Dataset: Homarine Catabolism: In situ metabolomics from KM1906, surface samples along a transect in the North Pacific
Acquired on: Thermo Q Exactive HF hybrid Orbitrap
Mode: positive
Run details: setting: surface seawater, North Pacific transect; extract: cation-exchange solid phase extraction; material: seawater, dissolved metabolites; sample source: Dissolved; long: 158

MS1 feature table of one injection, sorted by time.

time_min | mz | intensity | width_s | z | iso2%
5.67 | 112.087 | 2.3e4 | 7 | - | -
5.67 | 203.045 | 2.1e4 | 7 | - | -
5.67 | 186.149 | 2.0e4 | 5 | - | -
5.67 | 188.128 | 1.7e4 | 13 | - | -
5.68 | 134.091 | 5.2e4 | 15 | - | -
5.68 | 212.212 | 3.1e4 | 42 | - | -
5.68 | 158.137 | 2.4e4 | 10 | - | -
5.68 | 163.059 | 2.4e4 | 26 | - | -
5.68 | 78.035 | 2.1e4 | 33 | - | -
5.68 | 126.128 | 2.0e4 | 9 | - | -
5.70 | 324.217 | 2.6e4 | 24 | - | -
5.70 | 96.077 | 2.5e4 | 31 | - | -
5.70 | 213.160 | 2.5e4 | 67 | - | -
5.70 | 493.328 | 2.3e4 | 74 | - | -
5.71 | 399.891 | 2.2e4 | 11 | - | -
5.73 | 138.055 | 6.9e4 | 36 | - | -
5.73 | 225.135 | 3.2e4 | 66 | - | -
5.73 | 101.080 | 2.1e4 | 13 | - | -
5.73 | 105.070 | 1.7e4 | 18 | - | -
5.74 | 216.095 | 4.3e4 | 15 | - | -
5.74 | 313.176 | 3.1e4 | 31 | - | -
5.74 | 227.310 | 2.5e4 | 17 | - | -
5.74 | 167.045 | 2.1e4 | 13 | - | -
5.74 | 382.130 | 1.9e4 | 12 | - | -
5.74 | 111.081 | 1.9e4 | 11 | - | -
5.74 | 143.107 | 1.8e4 | 16 | - | -
5.76 | 139.988 | 4.5e4 | 289 | - | -
5.76 | 84.057 | 3.9e4 | 12 | - | -
5.76 | 230.045 | 3.1e4 | 25 | - | -
5.76 | 114.067 | 2.7e4 | 34 | - | -
5.76 | 475.298 | 2.5e4 | 24 | - | -
5.78 | 313.144 | 8.6e4 | 504 | - | -
5.78 | 62.982 | 7.6e4 | 22 | - | -
5.78 | 155.118 | 2.2e4 | 30 | - | -
5.78 | 239.128 | 2.1e4 | 6 | - | -
5.78 | 113.079 | 2.0e4 | 18 | - | -
5.79 | 127.074 | 4.8e4 | 5 | - | -
5.81 | 256.264 | 5.2e4 | 97 | - | -
5.81 | 98.061 | 2.1e4 | 19 | - | -
5.82 | 166.086 | 3.4e4 | 41 | - | -
5.82 | 67.042 | 3.0e4 | 224 | - | -
5.82 | 113.071 | 2.0e4 | 39 | - | -
5.84 | 398.374 | 2.4e4 | 17 | - | -
5.84 | 709.516 | 2.3e4 | 19 | - | -
5.84 | 416.374 | 1.9e4 | 7 | - | -
5.84 | 160.023 | 1.9e4 | 13 | - | -
5.84 | 84.081 | 1.8e4 | 6 | - | -
5.84 | 158.097 | 1.7e4 | 44 | - | -
5.84 | 288.254 | 1.6e4 | 22 | - | -
5.85 | 492.324 | 5.9e4 | 261 | - | -
5.85 | 195.027 | 5.6e4 | 25 | - | -
5.85 | 384.359 | 4.3e4 | 52 | - | -
5.85 | 119.061 | 3.5e4 | 6 | - | -
5.85 | 680.481 | 3.0e4 | 30 | - | -
5.85 | 117.103 | 2.5e4 | 23 | - | -
5.85 | 110.060 | 2.1e4 | 52 | - | -
5.85 | 80.949 | 1.9e4 | 9 | - | -
5.85 | 150.128 | 1.8e4 | 11 | - | -
5.87 | 121.072 | 2.4e4 | 14 | - | -
5.87 | 174.113 | 2.4e4 | 5 | - | -
5.88 | 108.045 | 3.2e4 | 28 | - | -
5.88 | 66.035 | 2.7e4 | 66 | - | -
5.88 | 89.060 | 2.5e4 | 16 | - | -
5.88 | 141.510 | 1.8e4 | 9 | - | -
5.88 | 340.349 | 1.8e4 | 77 | - | -
5.88 | 113.060 | 1.7e4 | 12 | - | -
5.90 | 318.300 | 1.8e4 | 18 | - | -
5.90 | 164.971 | 1.5e4 | 22 | - | -
5.91 | 102.067 | 3.4e4 | 24 | - | -
5.91 | 84.058 | 2.5e4 | 15 | - | -
5.91 | 71.069 | 1.7e4 | 77 | - | -
5.91 | 251.223 | 1.7e4 | 6 | - | -
5.91 | 302.306 | 1.6e4 | 6 | - | -
5.91 | 119.126 | 1.6e4 | 6 | - | -
5.91 | 214.984 | 1.5e4 | 34 | - | -
5.93 | 339.088 | 2.4e4 | 46 | - | -
5.93 | 117.111 | 1.9e4 | 59 | - | -
5.94 | 126.055 | 3.5e4 | 16 | - | -
5.94 | 251.985 | 1.9e4 | 71 | - | -
5.94 | 208.155 | 1.8e4 | 13 | - | -
5.94 | 157.170 | 1.8e4 | 6 | - | -
5.94 | 322.910 | 1.8e4 | 17 | - | -
5.94 | 228.123 | 1.5e4 | 7 | - | -
5.96 | 73.040 | 1.5e4 | 8 | - | -
5.97 | 178.986 | 4.2e4 | 215 | - | -
5.97 | 264.160 | 2.7e4 | 45 | - | -
5.97 | 127.125 | 2.5e4 | 19 | - | -
5.97 | 186.197 | 2.0e4 | 70 | - | -
5.97 | 209.013 | 1.6e4 | 67 | - | -
5.97 | 88.022 | 1.6e4 | 24 | - | -
5.99 | 360.181 | 2.5e4 | 13 | - | -
5.99 | 190.098 | 1.9e4 | 7 | - | -
6.00 | 136.022 | 6.4e4 | 110 | - | -
6.00 | 236.952 | 2.7e4 | 28 | - | -
6.00 | 186.186 | 2.0e4 | 25 | - | -
6.00 | 425.267 | 1.7e4 | 11 | - | -
6.00 | 148.035 | 1.6e4 | 12 | - | -
6.00 | 208.191 | 1.5e4 | 21 | - | -
6.00 | 128.144 | 1.5e4 | 16 | - | -
6.02 | 126.055 | 5.2e4 | 5 | - | -
